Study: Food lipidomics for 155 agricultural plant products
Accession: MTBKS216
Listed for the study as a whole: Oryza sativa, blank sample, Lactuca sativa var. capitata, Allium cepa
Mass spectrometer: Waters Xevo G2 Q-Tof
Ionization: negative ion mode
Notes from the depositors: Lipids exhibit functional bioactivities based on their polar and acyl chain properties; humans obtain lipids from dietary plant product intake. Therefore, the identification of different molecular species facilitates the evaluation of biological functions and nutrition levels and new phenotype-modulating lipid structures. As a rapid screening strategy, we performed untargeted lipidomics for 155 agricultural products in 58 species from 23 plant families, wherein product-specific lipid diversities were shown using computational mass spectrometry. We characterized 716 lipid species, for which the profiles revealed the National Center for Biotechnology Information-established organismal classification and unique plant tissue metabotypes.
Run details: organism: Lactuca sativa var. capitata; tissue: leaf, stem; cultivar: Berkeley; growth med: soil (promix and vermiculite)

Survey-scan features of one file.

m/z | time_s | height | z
187.864 | 4 | 7.0e2 | -
146.965 | 14 | 1.1e3 | -
162.941 | 14 | 9.3e2 | -
101.025 | 15 | 1.6e3 | -
581.168 | 15 | 3.5e3 | 1
161.046 | 15 | 9.3e2 | -
387.114 | 15 | 7.4e2 | -
341.110 | 16 | 6.5e3 | 1
113.024 | 16 | 2.4e3 | 1
179.057 | 16 | 3.2e3 | 1
143.036 | 16 | 1.4e3 | -
257.082 | 16 | 1.0e3 | 1
128.959 | 16 | 1.0e3 | -
145.012 | 16 | 9.2e2 | -
129.021 | 17 | 1.1e3 | -
112.988 | 17 | 3.7e3 | -
447.096 | 17 | 1.1e3 | -
175.028 | 17 | 1.1e3 | -
219.052 | 17 | 8.2e2 | -
193.049 | 17 | 7.6e2 | -
111.010 | 17 | 7.5e2 | -
173.010 | 18 | 1.2e4 | 1
142.999 | 18 | 6.6e3 | 1
347.027 | 18 | 1.4e3 | -
367.110 | 18 | 7.6e2 | -
339.054 | 18 | 1.5e3 | -
409.132 | 18 | 9.9e2 | -
129.018 | 18 | 9.5e2 | -
339.057 | 19 | 1.6e3 | -
438.199 | 19 | 1.1e3 | -
421.209 | 20 | 1.8e3 | -
137.025 | 20 | 1.7e3 | -
176.846 | 20 | 9.4e2 | -
178.842 | 20 | 1.7e3 | -
411.180 | 20 | 1.0e3 | -
180.841 | 22 | 8.5e2 | -
581.155 | 22 | 9.6e2 | -
180.923 | 24 | 1.2e3 | -
134.866 | 24 | 1.1e3 | -
182.920 | 25 | 1.2e3 | -
132.868 | 25 | 7.4e2 | -
180.840 | 26 | 7.4e2 | -
213.150 | 26 | 4.6e3 | -
214.154 | 28 | 6.7e2 | -
206.972 | 29 | 6.7e2 | -
210.950 | 34 | 7.5e2 | -
180.837 | 35 | 7.2e2 | -
160.843 | 37 | 6.9e2 | -
180.840 | 46 | 6.8e2 | -
160.842 | 53 | 7.1e2 | -
187.861 | 59 | 7.7e2 | -
180.840 | 60 | 6.9e2 | -
176.842 | 65 | 8.6e2 | -
109.038 | 68 | 9.6e2 | -
176.843 | 71 | 1.1e3 | -
180.840 | 72 | 7.3e2 | -
721.366 | 75 | 1.5e3 | -
311.169 | 77 | 1.2e3 | -
675.358 | 78 | 8.0e2 | -
180.838 | 79 | 7.3e2 | -
721.374 | 81 | 1.0e3 | -
176.842 | 83 | 8.5e2 | -
187.859 | 83 | 8.1e2 | -
180.840 | 86 | 6.8e2 | -
162.838 | 88 | 8.1e2 | -
257.175 | 89 | 7.3e2 | -
560.319 | 90 | 2.6e3 | -
549.281 | 90 | 1.7e3 | -
576.304 | 91 | 9.1e2 | -
325.184 | 92 | 1.5e3 | -
513.307 | 95 | 2.4e3 | 1
549.286 | 95 | 2.1e3 | 1
561.320 | 95 | 7.3e2 | -
559.312 | 95 | 8.7e3 | -
576.305 | 96 | 1.1e3 | -
176.842 | 97 | 9.4e2 | -
476.274 | 99 | 8.8e2 | -
397.066 | 105 | 1.1e3 | 1
434.034 | 105 | 8.7e2 | -
271.191 | 106 | 6.9e4 | 1
199.169 | 106 | 7.8e3 | 1
339.197 | 106 | 1.2e3 | -
160.842 | 106 | 7.0e2 | -
485.282 | 107 | 3.0e4 | 1
162.838 | 107 | 7.6e2 | -
180.839 | 110 | 7.8e2 | -
699.383 | 111 | 7.9e2 | -
561.328 | 112 | 7.9e2 | 1
452.280 | 116 | 1.2e3 | -
285.207 | 122 | 1.1e4 | 1
658.403 | 122 | 6.8e2 | -
199.169 | 123 | 9.6e2 | -
176.843 | 124 | 1.1e3 | -
197.809 | 126 | 6.8e2 | -
610.371 | 130 | 6.5e3 | 1
493.293 | 130 | 5.1e3 | 1
660.424 | 137 | 2.1e3 | 1
300.226 | 137 | 9.6e2 | -
178.842 | 137 | 1.6e3 | -
299.222 | 138 | 5.3e3 | -
770.452 | 139 | 2.7e3 | 1
753.441 | 140 | 2.3e3 | -
754.447 | 140 | 1.9e3 | -
743.417 | 140 | 8.1e2 | 1
197.809 | 140 | 7.6e2 | -
109.040 | 141 | 7.6e2 | -
277.218 | 142 | 3.5e3 | 1
658.407 | 142 | 1.4e3 | 1
180.839 | 143 | 8.2e2 | -
782.462 | 144 | 1.5e3 | 1
645.416 | 145 | 3.4e3 | 1
635.392 | 146 | 7.9e2 | -
636.422 | 148 | 3.1e3 | 1
176.844 | 148 | 1.1e3 | -
109.041 | 149 | 9.8e2 | -
746.460 | 150 | 2.8e3 | 1
652.420 | 152 | 1.6e3 | -
646.421 | 152 | 7.1e2 | -
313.236 | 152 | 2.0e3 | -
755.458 | 153 | 8.1e2 | -
635.385 | 153 | 8.3e2 | -
180.840 | 153 | 7.9e2 | -
176.840 | 153 | 7.8e2 | -
750.454 | 154 | 6.9e2 | 1
634.409 | 155 | 1.9e3 | -
872.527 | 156 | 1.2e3 | 1
851.516 | 157 | 6.9e2 | -
784.479 | 157 | 4.5e3 | 1
784.473 | 158 | 4.3e3 | 1
176.844 | 160 | 9.4e2 | -
279.232 | 160 | 5.2e3 | 1
997.567 | 162 | 1.7e3 | 1
967.565 | 162 | 1.2e3 | -
645.414 | 162 | 1.1e3 | 1
731.449 | 162 | 8.8e2 | -
1013.566 | 162 | 8.0e2 | 1
987.543 | 163 | 7.1e2 | -
176.842 | 163 | 8.7e2 | -
968.559 | 163 | 7.6e2 | 1
197.808 | 164 | 1.0e3 | -
195.811 | 164 | 8.3e2 | -
327.257 | 166 | 2.1e3 | -
799.491 | 167 | 7.9e2 | 1
760.476 | 167 | 5.9e3 | 1
798.495 | 168 | 1.4e3 | 1
109.039 | 168 | 7.5e2 | -
199.802 | 169 | 6.8e2 | -
856.536 | 174 | 2.3e3 | 1
255.234 | 174 | 2.1e3 | -
857.532 | 174 | 1.4e3 | -
180.839 | 174 | 7.2e2 | -
176.844 | 175 | 9.8e2 | -
831.494 | 176 | 6.9e2 | -
853.510 | 176 | 7.2e2 | 1
195.811 | 176 | 1.1e3 | -
841.486 | 176 | 1.6e3 | 1
774.492 | 176 | 1.4e3 | 1
825.488 | 177 | 1.9e3 | -
805.508 | 177 | 1.5e3 | 1
836.521 | 177 | 2.2e3 | -
851.515 | 177 | 2.6e3 | 1
787.501 | 177 | 7.0e2 | -
195.814 | 177 | 1.2e3 | -
833.504 | 177 | 1.0e3 | 1
835.519 | 178 | 4.1e3 | -
826.490 | 178 | 1.1e3 | 1
837.534 | 178 | 8.0e2 | -
789.515 | 178 | 1.4e3 | -
197.809 | 183 | 1.5e3 | -
840.541 | 183 | 7.1e2 | -
823.475 | 184 | 1.1e3 | 1
199.803 | 184 | 1.0e3 | -
946.603 | 184 | 8.0e2 | -
109.042 | 184 | 8.2e2 | -
858.554 | 185 | 6.3e3 | 1
842.553 | 185 | 9.4e2 | 1
811.470 | 186 | 1.2e3 | 1
195.811 | 187 | 1.1e3 | -
734.473 | 188 | 1.1e3 | -
842.556 | 188 | 7.0e2 | -
199.805 | 189 | 7.4e2 | -
609.393 | 189 | 1.8e3 | 1
619.423 | 190 | 7.4e3 | 1
835.525 | 190 | 1.5e3 | 1
822.534 | 190 | 6.9e2 | -
837.485 | 192 | 1.4e5 | 1
355.287 | 192 | 3.7e3 | 1
787.470 | 193 | 1.7e3 | 1
936.460 | 193 | 8.0e2 | -
836.550 | 193 | 6.8e2 | -
834.550 | 194 | 3.4e3 | -
853.493 | 194 | 7.5e2 | -
954.558 | 195 | 8.2e2 | -
607.422 | 196 | 7.6e3 | 1
597.391 | 196 | 1.1e3 | 1
813.484 | 197 | 1.0e4 | 1
619.423 | 198 | 1.4e4 | 1
736.494 | 198 | 5.2e3 | -
609.395 | 198 | 2.5e3 | 1
765.470 | 199 | 2.7e3 | 1
